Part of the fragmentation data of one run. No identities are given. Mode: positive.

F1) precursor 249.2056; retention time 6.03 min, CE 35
173.084 100% / 231.147 27% / 115.053 26% / 203.103 21% / 174.980 14% /
221.104 11% / 116.928 11% / 208.075 8% / 207.105 8% / 100.989 6%

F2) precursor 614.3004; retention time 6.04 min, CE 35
596.309 100% / 585.561 60% / 533.950 43% / 540.887 39% / 573.418 27% /
545.625 21%

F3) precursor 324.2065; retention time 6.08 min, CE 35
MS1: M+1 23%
268.179 100% / 212.178 3%

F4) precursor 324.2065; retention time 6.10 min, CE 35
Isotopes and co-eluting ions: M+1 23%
268.181 100% / 269.163 89% / 307.119 4% / 212.058 4% / 213.150 3%

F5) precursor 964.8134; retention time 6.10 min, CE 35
946.748 100% / 928.871 24% / 958.292 17%

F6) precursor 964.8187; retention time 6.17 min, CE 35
946.668 100% / 955.932 73% / 864.487 52% / 279.303 48% / 939.503 34% /
918.360 34% / 933.744 33%

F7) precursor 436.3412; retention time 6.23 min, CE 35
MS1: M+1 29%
391.089 100% / 417.947 4% / 395.044 4%

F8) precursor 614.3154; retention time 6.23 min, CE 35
596.865 100% / 595.717 94% / 570.600 91% / 559.068 75% / 492.472 68% /
555.982 67% / 606.906 52% / 609.813 43% / 583.479 41% / 587.602 38%

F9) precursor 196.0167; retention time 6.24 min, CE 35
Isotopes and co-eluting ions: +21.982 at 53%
154.908 100% / 138.030 47% / 178.084 5% / 139.055 5% / 151.994 5% /
172.918 4% / 177.088 4%

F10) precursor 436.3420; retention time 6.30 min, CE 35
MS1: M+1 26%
391.032 100% / 394.907 11% / 278.870 6% / 148.999 5%

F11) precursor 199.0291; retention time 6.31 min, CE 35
157.875 100% / 82.996 26% / 96.992 26% / 110.988 18% / 107.012 16% /
81.025 16% / 121.090 16% / 68.884 16% / 93.021 13% / 100.108 12%

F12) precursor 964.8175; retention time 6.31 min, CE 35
918.334 100% / 910.242 78% / 911.171 64% / 838.801 61% / 947.643 38% /
932.633 32% / 946.925 18%

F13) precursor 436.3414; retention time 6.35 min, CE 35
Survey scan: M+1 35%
391.014 100% / 278.871 8% / 417.697 4%

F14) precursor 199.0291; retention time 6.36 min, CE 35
157.928 100% / 97.061 30% / 83.039 29% / 111.074 17% / 68.933 17% /
80.991 17% / 121.094 16% / 107.039 14% / 181.083 13% / 92.997 13%

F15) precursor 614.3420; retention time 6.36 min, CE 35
541.043 100% / 596.413 93% / 504.514 71% / 578.516 66% / 571.112 41% /
335.921 40% / 567.852 40% / 283.220 39% / 463.133 34% / 600.272 31%

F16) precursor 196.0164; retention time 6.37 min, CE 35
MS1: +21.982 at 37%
154.857 100% / 137.972 48% / 178.071 10% / 139.119 6% / 151.890 5% /
177.028 4% / 168.029 4%

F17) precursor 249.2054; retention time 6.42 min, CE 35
173.032 100% / 115.005 30% / 231.021 24% / 117.027 14% / 174.992 12% /
203.133 10% / 221.112 8% / 207.908 7% / 193.037 7% / 207.168 6%

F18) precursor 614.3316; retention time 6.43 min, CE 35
559.248 100% / 567.736 78% / 595.959 71% / 204.880 42% / 573.201 30% /
480.181 26% / 598.371 24% / 568.464 21% / 467.188 18% / 599.606 10%

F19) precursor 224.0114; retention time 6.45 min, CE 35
182.925 100% / 206.163 22% / 207.192 17% / 208.137 12% / 200.831 11% /
195.129 10% / 178.168 7% / 177.200 6% / 209.117 5% / 180.889 4%

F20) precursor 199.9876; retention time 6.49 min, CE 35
158.870 100%

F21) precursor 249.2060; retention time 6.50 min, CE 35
173.019 100% / 115.040 28% / 231.105 25% / 203.012 14% / 174.981 10% /
116.872 10% / 221.073 8% / 101.004 7% / 208.068 6% / 207.028 5%

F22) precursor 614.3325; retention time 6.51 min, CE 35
595.142 100% / 595.850 72% / 596.743 65% / 578.075 42% / 567.949 39% /
538.877 39% / 575.091 25% / 579.223 24%

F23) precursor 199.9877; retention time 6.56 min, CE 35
158.840 100%

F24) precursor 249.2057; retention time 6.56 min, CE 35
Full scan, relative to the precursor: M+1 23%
173.013 100% / 114.989 26% / 203.013 17% / 231.186 14% / 117.057 13% /
207.968 9% / 206.916 8% / 193.141 7% / 221.174 7% / 175.128 7%

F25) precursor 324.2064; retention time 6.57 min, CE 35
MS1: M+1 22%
269.202 100% / 268.228 89% / 212.095 5% / 213.086 3% / 307.197 3%

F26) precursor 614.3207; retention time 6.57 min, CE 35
595.927 100% / 591.026 81% / 572.817 52% / 587.047 27% / 567.873 25% /
549.224 23% / 597.500 21% / 586.052 20% / 571.904 19% / 579.018 15%

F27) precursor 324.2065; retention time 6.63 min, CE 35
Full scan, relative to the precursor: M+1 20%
268.177 100% / 212.126 3%

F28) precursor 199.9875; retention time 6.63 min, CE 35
158.882 100%

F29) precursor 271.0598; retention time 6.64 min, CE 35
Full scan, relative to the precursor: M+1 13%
203.074 100% / 253.240 35% / 230.095 24% / 153.045 21% / 229.226 18% /
225.052 16% / 243.102 15% / 215.086 10% / 163.018 8% / 235.164 8%

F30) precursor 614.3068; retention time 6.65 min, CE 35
595.651 100% / 597.043 96% / 609.923 66% / 578.208 63% / 591.908 56% /
439.977 56% / 561.885 51% / 567.706 48% / 556.093 44% / 557.429 39%

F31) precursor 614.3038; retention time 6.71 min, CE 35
612.675 100% / 596.922 92% / 606.078 85% / 451.125 66% / 568.149 53% /
530.714 43% / 529.601 42% / 501.239 41% / 605.135 41% / 573.035 39%

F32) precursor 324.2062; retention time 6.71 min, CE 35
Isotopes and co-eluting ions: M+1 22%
269.173 100% / 268.218 66% / 212.116 3% / 306.993 3%

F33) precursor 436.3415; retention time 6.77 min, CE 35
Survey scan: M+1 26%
391.064 100% / 390.329 13% / 149.043 4% / 412.931 4% / 418.061 4% /
394.809 3%

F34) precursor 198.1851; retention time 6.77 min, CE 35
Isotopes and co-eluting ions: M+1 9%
156.923 100% / 96.972 99% / 83.031 97% / 106.960 59% / 95.092 54% /
180.010 51% / 80.991 51% / 121.157 50% / 93.012 50% / 68.994 45%

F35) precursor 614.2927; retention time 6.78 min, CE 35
538.193 100% / 582.147 94% / 605.563 91% / 331.264 52% / 451.447 47% /
596.002 43% / 567.525 27% / 441.168 27% / 515.940 25% / 573.446 23%

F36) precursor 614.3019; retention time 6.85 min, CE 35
572.770 100% / 597.530 62% / 584.236 60% / 593.520 50% / 595.917 38% /
591.006 37% / 331.320 36% / 605.025 24% / 555.169 23% / 571.593 22%

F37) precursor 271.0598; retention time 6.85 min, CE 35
203.023 100% / 253.146 99% / 229.992 52% / 153.010 49% / 228.970 48% /
243.183 42% / 225.163 31% / 181.093 15% / 234.974 13% / 197.179 10%

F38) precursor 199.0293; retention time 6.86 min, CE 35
157.883 100% / 83.002 37% / 96.953 36% / 106.971 20% / 69.018 19% /
121.035 18% / 93.033 18% / 111.127 17% / 81.050 17% / 95.079 15%

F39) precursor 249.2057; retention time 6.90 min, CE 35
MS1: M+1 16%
172.944 100% / 114.885 32% / 231.020 24% / 116.926 15% / 203.176 11% /
174.881 9% / 221.087 7% / 207.903 7% / 100.981 7% / 193.126 5%

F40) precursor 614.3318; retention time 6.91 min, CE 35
593.478 100% / 596.143 72% / 524.039 51% / 597.074 44% / 595.242 44% /
534.176 40% / 514.108 38% / 578.083 33% / 534.806 30% / 463.404 29%

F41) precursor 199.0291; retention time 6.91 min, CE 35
157.899 100% / 97.079 37% / 82.975 36% / 80.961 22% / 107.068 21% /
111.035 20% / 68.956 20% / 121.104 17% / 100.071 17% / 93.037 16%

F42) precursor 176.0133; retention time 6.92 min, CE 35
157.934 100% / 134.982 42% / 129.996 20% / 148.071 11% / 152.945 9% /
120.070 6% / 161.017 5% / 136.941 4% / 134.172 3%

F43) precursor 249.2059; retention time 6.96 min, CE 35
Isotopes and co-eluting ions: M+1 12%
173.157 100% / 114.902 36% / 231.115 23% / 174.977 15% / 117.032 13% /
221.103 12% / 202.989 11% / 100.968 6% / 208.119 6% / 204.932 4%

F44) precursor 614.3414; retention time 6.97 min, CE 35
463.262 100% / 596.146 77% / 511.906 75% / 582.192 66% / 533.821 46% /
549.531 26% / 173.106 25% / 415.154 24% / 553.074 22%

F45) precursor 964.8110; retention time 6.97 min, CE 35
955.983 100% / 920.306 59% / 928.557 35% / 932.583 30% / 704.619 28% /
862.400 13%

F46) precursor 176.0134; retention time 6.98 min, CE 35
158.030 100% / 134.864 35% / 129.965 18% / 148.040 11% / 136.940 5% /
152.920 3%

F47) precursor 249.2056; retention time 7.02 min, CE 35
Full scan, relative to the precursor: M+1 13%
172.955 100% / 114.983 23% / 230.923 20% / 116.982 16% / 202.968 14% /
175.128 13% / 207.967 7% / 101.061 6% / 221.079 5% / 188.957 4%

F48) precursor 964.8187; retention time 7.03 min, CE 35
927.543 100% / 823.166 60% / 645.973 59% / 931.801 48% / 921.750 29% /
741.582 18% / 405.214 14%

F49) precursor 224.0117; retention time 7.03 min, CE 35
183.017 100% / 207.128 35% / 205.022 23% / 206.086 18% / 208.166 11% /
196.237 10% / 177.107 10% / 200.806 9% / 177.848 9% / 164.978 7%

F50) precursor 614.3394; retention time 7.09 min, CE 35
597.018 100% / 584.119 81% / 588.784 57% / 595.333 43% / 334.055 42% /
568.000 38% / 606.116 38% / 604.958 35% / 411.359 32% / 377.103 29%

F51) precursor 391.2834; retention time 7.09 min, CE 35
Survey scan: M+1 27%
148.997 100% / 150.042 88% / 279.164 38% / 280.125 30% / 374.890 19% /
351.143 18% / 167.004 17% / 374.116 15% / 369.030 13% / 347.316 11%

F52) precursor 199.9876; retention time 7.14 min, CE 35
158.884 100%

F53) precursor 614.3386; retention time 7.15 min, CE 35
572.990 100% / 579.727 83% / 586.093 83% / 597.497 80% / 591.429 79% /
551.110 70% / 514.944 62% / 583.165 61% / 559.719 53% / 595.881 48%

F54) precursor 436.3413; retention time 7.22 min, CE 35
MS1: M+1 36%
391.112 100% / 415.033 4%

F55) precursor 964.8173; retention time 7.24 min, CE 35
937.726 100% / 919.994 92% / 918.843 28% / 813.562 24% / 910.358 21% /
951.406 21% / 934.757 18% / 372.936 16%

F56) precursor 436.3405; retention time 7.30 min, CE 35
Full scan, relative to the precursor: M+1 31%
391.211 100% / 390.482 18% / 260.138 4% / 395.466 3% / 418.240 3%

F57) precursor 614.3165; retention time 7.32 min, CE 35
595.848 100% / 343.714 22% / 572.951 21% / 584.010 19% / 357.100 16% /
569.861 16% / 536.863 15% / 585.603 9%

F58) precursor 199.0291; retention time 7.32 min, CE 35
157.894 100% / 97.070 38% / 82.982 31% / 68.959 22% / 81.046 22% /
106.951 20% / 121.124 18% / 95.006 16% / 111.017 16% / 93.087 15%

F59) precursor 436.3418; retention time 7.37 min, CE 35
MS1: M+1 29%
391.127 100% / 417.983 5% / 394.982 4% / 149.057 3%

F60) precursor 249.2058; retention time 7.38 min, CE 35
173.061 100% / 114.925 32% / 231.023 17% / 174.901 17% / 117.070 16% /
203.108 13% / 207.983 10% / 221.106 8% / 100.967 8% / 193.126 5%

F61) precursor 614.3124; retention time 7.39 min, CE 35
567.659 100% / 559.577 71% / 595.852 38% / 596.809 34% / 577.767 23% /
309.306 23% / 298.127 23% / 549.143 22% / 583.396 16% / 357.768 16%

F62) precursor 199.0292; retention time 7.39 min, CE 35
157.892 100% / 82.909 37% / 96.987 35% / 107.012 21% / 121.123 20% /
111.045 18% / 69.031 18% / 93.026 16% / 95.030 16% / 81.010 15%

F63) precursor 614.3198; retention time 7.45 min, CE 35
601.373 100% / 549.806 87% / 593.032 69% / 568.759 36% / 486.111 35% /
566.136 34% / 582.679 20% / 595.944 18% / 579.056 11% / 568.061 9%

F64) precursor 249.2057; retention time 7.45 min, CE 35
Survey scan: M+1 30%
173.038 100% / 114.966 25% / 231.133 24% / 174.947 17% / 116.952 14% /
203.123 9% / 220.980 8% / 193.144 6% / 101.082 5% / 206.937 3%

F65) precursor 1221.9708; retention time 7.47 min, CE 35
1090.194 100% / 990.140 46% / 978.280 26% / 878.132 21% / 890.209 16% /
766.035 8% / 1091.153 8% / 979.367 5% / 879.116 5% / 778.037 5%

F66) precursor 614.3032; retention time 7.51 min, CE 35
589.853 100% / 595.822 99% / 567.475 86% / 596.700 83% / 521.098 79% /
584.651 60% / 577.990 54% / 482.890 50% / 605.002 48% / 572.607 44%

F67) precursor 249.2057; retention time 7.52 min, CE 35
172.974 100% / 231.155 20% / 175.017 14% / 203.185 12% / 208.010 10% /
221.086 9% / 117.047 8% / 192.999 4% / 100.880 4% / 191.121 3%

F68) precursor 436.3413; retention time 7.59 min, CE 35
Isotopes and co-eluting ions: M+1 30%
392.189 100% / 391.429 65% / 149.019 11% / 395.959 9% / 419.031 6% /
419.965 6% / 409.870 5% / 393.920 3%

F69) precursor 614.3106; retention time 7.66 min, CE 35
595.896 100% / 574.523 74% / 587.065 59% / 567.592 50% / 595.250 47% /
521.997 43% / 515.419 33% / 534.382 30% / 585.831 30% / 568.421 21%

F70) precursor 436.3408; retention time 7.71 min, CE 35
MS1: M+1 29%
391.117 100% / 279.085 4% / 149.004 3%

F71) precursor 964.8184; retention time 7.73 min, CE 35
908.995 100% / 954.827 77% / 865.555 72% / 943.156 62% / 947.023 54% /
948.063 25% / 939.354 17%

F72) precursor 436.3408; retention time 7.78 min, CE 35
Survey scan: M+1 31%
391.048 100% / 395.232 3%

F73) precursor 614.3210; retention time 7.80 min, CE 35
596.073 100% / 593.421 54% / 572.820 43% / 413.439 38% / 594.042 30% /
453.080 27% / 388.203 27% / 591.948 26% / 570.829 21% / 514.936 18%

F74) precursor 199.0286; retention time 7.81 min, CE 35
157.913 100% / 83.078 48% / 97.112 39% / 111.150 30% / 107.087 26% /
81.018 26% / 121.009 25% / 68.966 23% / 95.128 23% / 93.066 19%

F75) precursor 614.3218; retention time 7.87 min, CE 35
565.966 100% / 221.792 77% / 595.699 64% / 520.877 59% / 357.975 54% /
590.543 39% / 607.506 34% / 606.415 30% / 600.947 25% / 576.823 24%

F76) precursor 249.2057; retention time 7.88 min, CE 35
172.974 100% / 114.928 39% / 231.120 31% / 203.088 19% / 116.921 17% /
175.003 15% / 101.023 11% / 208.028 8% / 221.172 6% / 193.213 6%

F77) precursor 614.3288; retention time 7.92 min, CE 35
595.969 100% / 554.949 44% / 557.251 31% / 360.211 24% / 521.607 17% /
552.620 13% / 579.014 8% / 602.277 8% / 570.563 7% / 572.753 6%

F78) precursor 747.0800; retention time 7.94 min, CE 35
701.021 100% / 721.802 81% / 718.255 51% / 729.084 43%

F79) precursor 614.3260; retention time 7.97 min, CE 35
596.294 100% / 572.800 99% / 567.428 97% / 605.053 36% / 597.249 34% /
583.455 33% / 193.053 29% / 580.443 25% / 554.319 19%

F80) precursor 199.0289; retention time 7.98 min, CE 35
157.998 100% / 96.993 45% / 83.045 32% / 121.086 23% / 107.107 23% /
111.060 22% / 81.092 20% / 95.082 19% / 69.024 19% / 125.107 14%

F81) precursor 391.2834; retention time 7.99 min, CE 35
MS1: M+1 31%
149.074 100% / 149.979 26% / 374.140 25% / 280.056 23% / 167.037 19% /
168.034 17% / 294.102 12% / 347.184 11% / 260.859 7% / 384.044 6%

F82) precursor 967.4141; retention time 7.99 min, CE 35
879.546 100% / 963.471 96% / 838.747 59% / 929.721 58% / 924.738 54% /
684.025 39% / 928.758 34% / 832.357 29%

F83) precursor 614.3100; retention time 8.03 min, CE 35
572.571 100% / 499.870 67% / 605.327 59% / 355.721 55% / 568.165 52% /
515.986 41% / 585.841 40% / 586.787 29% / 526.051 25% / 357.200 15%

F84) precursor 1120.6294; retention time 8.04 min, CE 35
1094.289 100% / 737.460 33% / 1074.736 17% / 998.399 8%

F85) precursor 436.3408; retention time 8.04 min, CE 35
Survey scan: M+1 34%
392.081 100% / 390.989 41% / 419.003 12% / 363.674 10% / 428.174 7% /
395.940 6% / 422.386 4% / 329.235 4% / 347.012 4% / 417.796 4%

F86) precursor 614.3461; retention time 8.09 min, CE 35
567.968 100% / 544.837 75% / 573.192 59% / 543.979 54% / 434.431 51% /
360.003 41% / 597.059 35% / 475.786 33% / 529.395 20% / 550.632 19%

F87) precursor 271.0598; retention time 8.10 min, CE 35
203.065 100% / 253.087 54% / 152.962 24% / 229.050 23% / 271.059 19% /
225.071 16% / 145.038 16% / 230.051 10% / 165.039 7% / 243.090 6%

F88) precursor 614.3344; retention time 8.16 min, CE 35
604.658 100% / 593.487 71% / 567.850 70% / 587.242 59% / 597.040 51% /
464.280 49% / 572.969 46% / 602.686 42% / 582.136 36% / 483.208 19%

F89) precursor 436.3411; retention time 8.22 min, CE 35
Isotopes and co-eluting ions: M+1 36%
391.067 100% / 390.332 8% / 394.982 6% / 149.006 3%

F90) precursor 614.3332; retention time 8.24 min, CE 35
539.892 100% / 602.742 80% / 531.804 75% / 553.655 70% / 572.739 60% /
464.198 32% / 287.226 18%

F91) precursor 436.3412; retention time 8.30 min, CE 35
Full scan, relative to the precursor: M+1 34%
391.127 100% / 394.891 5% / 418.063 4% / 149.075 3%

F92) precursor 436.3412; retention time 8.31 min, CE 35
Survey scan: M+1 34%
392.151 100% / 391.317 24% / 418.838 8% / 419.662 7% / 423.041 6% /
280.015 3% / 331.385 3% / 149.162 3%

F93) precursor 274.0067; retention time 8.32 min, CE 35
255.243 100% / 256.177 96% / 232.877 87% / 228.074 49% / 130.034 43% /
246.208 31% / 245.300 26% / 84.001 23% / 216.974 17% / 225.842 16%

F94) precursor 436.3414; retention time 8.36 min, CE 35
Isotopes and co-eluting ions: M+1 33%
391.003 100% / 148.878 3%

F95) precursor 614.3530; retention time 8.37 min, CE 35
590.567 100% / 512.575 77% / 509.395 42% / 464.963 42% / 569.118 40% /
597.089 38% / 570.840 29% / 482.996 29% / 464.115 24% / 578.283 22%

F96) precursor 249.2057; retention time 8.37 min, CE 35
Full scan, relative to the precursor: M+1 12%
172.998 100% / 114.887 33% / 231.004 23% / 203.042 15% / 117.043 12% /
100.986 9% / 193.103 7% / 175.026 6% / 207.206 6% / 220.958 5%

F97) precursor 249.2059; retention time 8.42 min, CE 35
173.005 100% / 115.066 24% / 231.118 16% / 202.998 15% / 117.074 10% /
221.049 9% / 193.047 8% / 208.115 8% / 175.049 8% / 100.974 5%

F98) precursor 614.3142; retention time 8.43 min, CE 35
568.195 100% / 594.117 83% / 596.879 77% / 586.879 77% / 553.645 76% /
583.311 73% / 554.828 71% / 576.124 59% / 585.731 48% / 409.698 46%

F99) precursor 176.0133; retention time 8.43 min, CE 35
158.015 100% / 134.953 56% / 129.836 21% / 147.942 17% / 152.997 9% /
161.058 7% / 159.096 4% / 132.028 4% / 146.978 3% / 155.025 3%

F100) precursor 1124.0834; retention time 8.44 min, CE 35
991.484 100% / 990.840 85% / 779.273 54% / 654.156 51% / 1038.291 40% /
433.327 37% / 880.386 26% / 667.150 22% / 870.903 22% / 891.564 17%

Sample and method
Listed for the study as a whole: Petroselinum crispum, blank sample
MS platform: LTQ-FT (Thermo Fisher Scientific)
Run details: treatment: cultivation shelf grown, 34S labeled; cultivar: Paramount; tissue: root; organism: Petroselinum crispum
Study: LC-MS analysis of parsley
